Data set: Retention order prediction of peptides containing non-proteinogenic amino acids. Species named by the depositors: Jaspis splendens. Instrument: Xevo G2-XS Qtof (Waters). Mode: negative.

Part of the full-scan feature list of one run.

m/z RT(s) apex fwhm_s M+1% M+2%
102.933 667 4.4e2 2 - -
112.990 667 2.9e2 1 - -
297.243 667 3.6e2 1 - -
297.730 667 3.4e2 2 - -
195.825 667 3.3e2 2 - -
285.244 667 3.9e2 1 - -
277.183 667 4.1e2 1 - -
772.544 667 4.8e2 4 54 -
112.986 667 6.3e2 1 - -
351.183 667 4.9e2 1 31 -
772.515 667 3.1e2 2 - -
271.224 667 2.9e2 1 - -
297.249 668 4.7e2 0 - -
746.517 668 4.4e2 1 - -
492.105 668 3.3e2 1 - -
467.214 668 4.1e2 1 - -
269.212 668 3.8e2 4 - -
136.895 668 2.7e2 1 - -
492.117 668 2.6e2 2 - -
106.041 668 2.5e2 1 - -
115.916 668 5.8e2 0 - -
545.194 668 3.4e2 2 - -
313.268 668 2.6e2 1 - -
745.518 668 5.6e2 1 - -
313.281 668 2.5e2 1 - -
117.930 669 3.3e2 1 - -
182.995 669 4.6e2 0 - -
299.258 669 4.2e2 2 - -
201.859 669 4.1e2 2 - -
297.731 669 4.0e2 1 - -
102.929 669 2.9e2 2 - -
763.498 669 2.7e2 1 - -
153.871 669 2.5e2 1 - -
377.273 669 5.4e2 0 - -
745.507 669 4.7e2 2 - -
714.185 669 2.6e2 1 - -
182.987 669 3.7e2 1 - -
492.115 669 2.8e2 1 - -
98.935 669 2.8e2 1 - -
383.280 670 3.9e2 1 - -
299.225 670 3.0e2 1 - -
369.300 670 5.9e2 1 - -
925.229 670 4.5e2 1 - -
299.255 670 3.1e2 1 - -
117.928 670 3.0e2 1 - -
263.168 670 2.4e2 1 - -
136.890 670 3.8e2 0 - -
773.560 670 2.7e2 1 - -
182.990 670 6.3e2 2 - -
234.819 670 3.6e2 1 - -
199.849 670 3.1e2 1 - -
106.039 671 4.5e2 0 - -
234.827 671 2.7e2 0 - -
637.152 671 5.1e2 5 - -
101.938 671 6.2e2 1 - -
369.304 671 5.6e2 1 - -
176.845 671 4.3e2 1 - -
106.043 671 5.6e2 1 - -
89.025 671 3.4e2 2 - -
176.841 671 2.7e2 3 - -
199.852 672 3.5e2 1 - -
689.423 672 2.8e2 2 - -
136.889 672 2.5e2 2 - -
180.840 672 2.8e2 2 - -
746.526 672 3.6e2 1 - -
106.039 672 3.4e2 1 - -
98.936 672 2.7e2 1 - -
269.220 672 2.6e2 1 - -
297.244 672 4.3e2 1 - -
761.502 672 3.2e2 1 50 -
746.504 672 2.5e2 1 - -
313.272 672 2.5e2 1 - -
184.863 672 3.1e2 2 - -
234.819 672 4.2e2 1 - -
377.272 673 6.1e2 1 - -
195.819 673 4.8e2 1 - -
117.022 673 2.6e2 1 - -
638.171 673 2.5e2 1 - -
134.892 673 4.2e2 1 - -
134.902 673 3.3e2 1 - -
713.183 673 4.2e2 1 62 -
145.930 673 2.6e2 1 - -
199.808 673 4.0e2 1 - -
228.851 673 3.0e2 1 - -
295.737 673 2.7e2 1 - -
182.994 673 4.5e2 3 - -
176.846 673 2.9e2 1 - -
145.922 673 4.3e2 1 - -
201.853 673 2.9e2 1 - -
117.932 674 3.9e2 1 - -
313.280 674 3.2e2 1 - -
925.247 674 3.1e2 1 - -
112.984 674 6.2e2 1 - -
234.819 674 5.3e2 2 - -
745.490 674 2.5e2 1 - -
228.858 674 3.3e2 2 - -
762.514 674 2.8e2 1 - -
299.259 674 3.5e2 1 - -
199.805 674 4.8e2 3 - -
178.848 674 2.6e2 2 - -
377.270 675 3.6e2 1 - -
176.842 675 3.5e2 3 - -
198.872 675 2.8e2 1 - -
201.859 675 4.6e2 2 - -
136.895 675 3.4e2 1 - -
746.508 675 3.8e2 1 - -
89.028 675 3.1e2 0 - -
102.930 675 4.6e2 1 - -
746.519 675 3.4e2 1 - -
106.043 675 4.1e2 0 - -
353.187 675 3.1e2 1 - -
713.180 675 2.8e2 1 - -
199.854 676 3.4e2 2 - -
228.853 676 3.1e2 2 - -
145.927 676 4.7e2 1 - -
134.892 676 4.8e2 1 - -
494.101 676 2.7e2 1 - -
745.499 676 3.7e2 1 - -
197.817 676 3.6e2 1 - -
637.172 676 3.4e2 1 - -
236.818 676 2.8e2 1 - -
182.990 676 4.7e2 2 - -
277.178 676 3.1e2 1 - -
102.934 676 5.7e2 1 - -
117.928 676 3.8e2 3 - -
136.891 677 3.2e2 0 - -
187.135 677 2.8e2 1 - -
178.844 677 4.5e2 1 - -
201.853 677 3.8e2 1 - -
637.149 677 4.6e2 1 - -
638.158 677 3.2e2 1 - -
377.276 677 4.9e2 1 - -
136.894 677 4.0e2 1 - -
98.943 677 3.2e2 1 - -
269.223 677 2.4e2 1 - -
297.732 677 2.9e2 1 - -
197.803 677 3.7e2 1 - -
198.867 677 3.0e2 2 - -
297.241 677 3.2e2 1 - -
745.502 677 3.1e2 1 36 -
234.816 677 4.5e2 1 - -
201.860 678 5.0e2 2 20 -
102.929 678 4.1e2 1 - -
228.855 678 5.8e2 1 - -
236.818 678 4.5e2 1 - -
178.846 678 3.5e2 1 - -
199.850 678 3.1e2 2 - -
772.527 678 2.9e2 0 - -
89.024 678 2.5e2 1 - -
313.272 678 3.6e2 1 - -
98.935 678 5.4e2 1 - -
182.987 678 5.6e2 1 - -
184.859 678 3.4e2 1 - -
745.512 678 4.7e2 1 - -
199.802 678 3.3e2 2 - -
195.807 679 4.4e2 1 - -
202.858 679 3.3e2 1 - -
145.923 679 4.4e2 3 - -
112.986 679 5.8e2 1 - -
199.806 679 2.7e2 2 - -
201.856 679 5.1e2 1 - -
713.199 679 3.2e2 1 - -
637.150 679 4.5e2 2 - -
136.890 679 2.7e2 2 - -
199.852 679 4.5e2 1 - -
377.270 679 3.5e2 4 - -
102.932 680 4.8e2 1 - -
182.990 680 5.3e2 3 - -
106.042 680 4.6e2 1 - -
771.541 680 3.3e2 1 - -
180.846 680 2.9e2 1 - -
201.868 680 2.4e2 1 - -
197.806 680 4.8e2 2 - -
195.812 681 4.8e2 2 - -
200.876 681 2.7e2 1 - -
771.522 681 3.8e2 1 - -
184.865 681 3.5e2 5 - -
117.930 681 2.8e2 2 - -
178.842 681 2.6e2 1 - -
173.120 681 2.4e2 1 - -
234.834 681 2.9e2 0 - -
295.736 681 2.5e2 2 - -
112.990 681 4.7e2 2 - -
142.928 681 3.2e2 1 - -
106.040 681 4.8e2 1 - -
201.858 682 6.3e2 2 - -
277.180 682 3.5e2 1 - -
637.146 682 3.2e2 2 - -
299.258 682 3.2e2 1 - -
236.815 682 2.6e2 1 - -
377.274 682 5.3e2 1 - -
425.106 682 2.5e2 2 - -
145.923 682 3.7e2 2 - -
178.846 682 2.9e2 1 - -
228.851 682 5.1e2 1 - -
176.845 682 2.8e2 1 - -
195.809 682 3.7e2 2 - -
135.902 682 2.7e2 1 - -
89.022 683 2.8e2 1 - -
199.806 683 3.3e2 1 - -
313.246 683 2.7e2 1 - -
327.290 683 3.4e2 0 - -
355.330 683 2.6e2 1 - -
313.239 683 2.5e2 1 - -
355.322 683 3.3e2 1 - -
228.855 683 4.9e2 1 - -
377.270 683 4.2e2 2 - -
117.928 683 4.1e2 2 - -
637.163 683 3.1e2 1 - -
195.811 683 5.9e2 1 - -
136.890 683 2.9e2 2 - -
198.869 683 2.5e2 1 - -
234.817 684 5.5e2 1 - -
101.941 684 4.4e2 1 - -
112.984 684 4.6e2 1 - -
199.133 684 2.7e2 1 - -
184.862 684 4.7e2 1 - -
198.863 684 3.8e2 1 - -
197.809 684 5.1e2 1 - -
355.324 684 2.8e2 1 - -
235.818 684 3.3e2 0 - -
98.934 684 2.6e2 1 - -
377.275 684 2.6e2 1 - -
98.942 684 5.0e2 1 - -
202.858 684 5.2e2 2 - -
199.853 684 5.1e2 2 - -
125.928 684 2.8e2 1 - -
182.990 685 4.8e2 1 - -
178.841 685 4.6e2 4 - -
197.805 685 5.6e2 2 - -
117.933 685 3.7e2 3 - -
195.816 685 4.4e2 1 - -
201.869 685 4.4e2 2 - -
198.865 685 4.2e2 3 - -
236.820 685 3.9e2 2 - -
713.182 685 3.3e2 2 - -
112.986 685 5.9e2 4 - -
102.933 685 5.5e2 3 - -
182.988 685 5.1e2 3 - -
235.823 685 2.7e2 3 - -
142.930 685 2.4e2 4 - -
112.991 687 3.6e2 2 - -
102.938 687 3.4e2 2 - -
925.231 687 2.5e2 4 - -
187.936 687 2.6e2 2 - -
228.849 687 4.1e2 1 - -
199.848 687 4.4e2 1 - -
228.862 687 2.9e2 1 - -
117.927 687 3.7e2 4 - -
637.152 688 3.7e2 4 61 -
136.890 688 2.8e2 1 - -
98.944 688 3.1e2 1 - -
199.806 688 2.5e2 1 - -
199.854 688 3.8e2 1 - -
145.924 688 4.8e2 4 - -
234.820 688 6.4e2 3 - -
117.923 688 3.6e2 1 - -
202.862 688 2.7e2 1 - -
176.846 688 3.6e2 1 - -
145.927 688 4.0e2 1 - -
199.852 689 5.3e2 1 - -
136.896 689 2.9e2 1 - -
102.935 689 4.4e2 1 - -
201.855 689 5.4e2 1 - -
341.308 689 3.0e2 1 - -
299.261 689 2.8e2 1 - -
195.812 689 2.6e2 2 - -
89.025 689 2.5e2 0 - -
218.828 689 2.4e2 1 - -
145.925 690 4.2e2 1 - -
184.868 690 4.2e2 1 - -
202.865 690 2.9e2 1 - -
183.000 690 2.7e2 1 - -
228.855 690 6.0e2 2 - -
134.898 690 5.5e2 1 - -
145.932 690 3.0e2 1 - -
216.859 690 3.0e2 0 - -
144.934 690 5.2e2 1 - -
145.922 691 3.5e2 1 - -
102.934 691 5.6e2 1 - -
136.891 691 2.9e2 1 - -
176.840 691 3.0e2 1 - -
202.853 691 2.6e2 1 - -
145.926 691 4.8e2 1 20 -
199.861 691 3.7e2 1 - -
713.172 691 2.6e2 1 - -
299.260 691 4.4e2 1 - -
397.325 691 2.4e2 1 - -
202.856 691 3.5e2 1 - -
235.818 692 2.8e2 0 - -
98.935 692 2.7e2 1 - -
199.849 692 5.2e2 2 - -
135.895 692 2.6e2 0 - -
195.807 692 3.4e2 2 - -
397.325 692 3.6e2 0 - -
229.859 692 3.0e2 1 - -
299.265 692 4.1e2 1 - -
198.866 692 4.0e2 1 - -
199.854 692 5.5e2 1 - -
184.863 692 4.2e2 2 - -
182.986 692 4.3e2 1 - -
117.930 692 4.6e2 3 - -
197.805 692 2.8e2 2 - -
187.938 692 2.4e2 1 - -
202.858 693 4.3e2 1 - -
106.041 693 3.7e2 1 - -
136.892 693 3.1e2 0 - -
271.229 693 2.6e2 1 - -
182.991 693 4.1e2 1 - -
187.941 693 2.9e2 1 - -
184.866 694 4.6e2 1 - -
202.868 694 3.7e2 1 - -
236.820 694 2.6e2 2 - -
125.929 694 3.4e2 1 - -
299.261 694 4.4e2 1 - -
98.945 694 3.0e2 1 - -
145.933 694 2.4e2 1 - -
145.922 694 4.3e2 1 - -
136.890 694 3.6e2 2 - -
637.147 694 3.2e2 1 - -
299.256 694 2.7e2 1 - -
234.817 695 5.9e2 1 - -
202.862 695 2.5e2 1 - -
102.939 695 3.1e2 2 - -
98.942 695 5.5e2 1 - -
136.891 695 3.7e2 1 - -
299.266 695 3.5e2 2 - -
176.843 695 2.8e2 1 - -
713.182 695 2.6e2 4 - -
182.984 695 3.4e2 1 - -
199.863 695 4.0e2 1 - -
134.893 696 5.3e2 1 - -
184.862 696 4.8e2 3 - -
195.811 696 3.0e2 1 - -
228.856 696 4.8e2 1 - -
467.215 696 3.6e2 1 - -
198.864 696 2.7e2 1 - -
136.895 696 2.6e2 2 - -
182.989 696 6.0e2 4 - -
236.816 696 2.4e2 3 - -
637.156 696 3.4e2 1 - -
178.845 696 3.1e2 1 - -
201.867 697 5.0e2 1 - -
102.935 697 4.8e2 1 - -
117.928 698 4.5e2 2 - -
182.993 698 5.4e2 1 - -
228.853 698 5.4e2 3 - -
637.144 698 2.8e2 2 - -
277.189 698 2.4e2 1 - -
198.861 698 3.0e2 2 - -
134.904 698 3.0e2 1 - -
178.841 698 3.5e2 1 - -
131.038 698 3.2e2 1 - -
199.853 699 5.1e2 2 - -
106.041 699 4.9e2 2 - -
713.191 699 3.2e2 1 - -
393.230 699 2.5e2 1 - -
182.986 699 4.6e2 2 - -
202.867 699 2.8e2 1 - -
136.889 699 2.5e2 1 - -
117.932 699 3.4e2 1 - -
117.018 699 2.5e2 2 - -
236.821 699 4.4e2 1 - -
199.864 699 2.4e2 1 - -
112.985 700 6.0e2 3 - -
222.843 700 2.5e2 1 - -
142.926 700 2.5e2 1 - -
106.040 700 4.1e2 2 - -
235.820 700 3.0e2 1 - -
218.824 700 2.9e2 1 - -
136.891 700 3.0e2 1 - -
236.816 701 4.3e2 0 - -
187.134 701 3.9e2 1 - -
202.859 701 3.5e2 2 - -
102.931 701 4.8e2 2 - -
341.308 701 3.4e2 1 - -
114.931 701 2.5e2 1 - -
184.864 701 5.4e2 3 - -
117.934 701 2.6e2 1 - -
236.819 701 3.1e2 3 - -
218.830 701 2.7e2 1 - -
178.842 702 2.8e2 1 - -
102.933 702 5.7e2 1 - -
228.850 702 4.1e2 1 - -
146.929 702 2.5e2 1 - -
637.153 702 2.4e2 1 - -
202.856 702 3.0e2 1 - -
101.944 702 3.1e2 1 - -
199.854 702 5.6e2 1 - -
198.865 702 4.2e2 1 - -
99.936 702 2.8e2 1 - -
182.985 702 2.5e2 0 - -
98.935 703 2.8e2 1 - -
134.902 703 2.8e2 1 - -
117.016 703 2.4e2 1 - -
182.989 703 4.9e2 1 - -
187.946 703 2.9e2 1 - -
198.874 703 2.5e2 1 - -
145.921 703 3.1e2 2 - -
102.935 703 4.9e2 2 - -
